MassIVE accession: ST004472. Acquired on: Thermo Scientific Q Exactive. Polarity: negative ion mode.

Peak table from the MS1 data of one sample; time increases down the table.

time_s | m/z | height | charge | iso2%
1114 | 126.859 | 3.6e4 | - | -
1114 | 140.963 | 3.6e4 | - | -
1114 | 94.951 | 2.8e4 | - | -
1114 | 78.936 | 2.5e4 | - | -
1114 | 74.988 | 2.3e4 | - | -
1114 | 120.987 | 1.7e4 | - | -
1114 | 118.975 | 1.4e4 | - | -
1114 | 156.066 | 9.8e3 | - | -
1114 | 238.910 | 9.0e3 | - | -
1114 | 303.997 | 8.3e3 | - | -
1115 | 221.066 | 1.1e4 | - | -
1115 | 354.872 | 8.2e3 | - | -
1115 | 128.071 | 8.0e3 | - | -
1116 | 155.063 | 3.9e4 | - | -
1116 | 141.070 | 3.4e4 | - | -
1116 | 95.010 | 2.8e4 | - | -
1116 | 75.029 | 2.2e4 | - | -
1116 | 121.072 | 1.7e4 | - | -
1116 | 206.942 | 1.1e4 | - | -
1116 | 217.105 | 7.9e3 | - | -
1116 | 348.866 | 7.7e3 | - | -
1116 | 179.114 | 7.7e3 | - | -
1116 | 263.950 | 7.6e3 | - | -
1117 | 126.950 | 3.7e4 | - | -
1117 | 78.981 | 2.5e4 | - | -
1117 | 113.035 | 8.9e3 | - | -
1117 | 175.020 | 7.9e3 | - | -
1117 | 336.898 | 8.3e3 | - | -
1117 | 111.045 | 8.3e3 | - | -
1117 | 175.995 | 7.7e3 | - | -
1118 | 118.976 | 1.1e4 | - | -
1118 | 180.066 | 7.9e3 | - | -
1119 | 97.000 | 8.6e4 | - | -
1119 | 332.850 | 8.8e3 | - | -
1119 | 378.886 | 8.2e3 | - | -
1119 | 197.093 | 1.1e4 | - | -
1119 | 158.009 | 1.0e4 | - | -
1119 | 294.971 | 7.9e3 | - | -
1119 | 312.982 | 7.5e3 | - | -
1120 | 372.883 | 9.0e3 | - | -
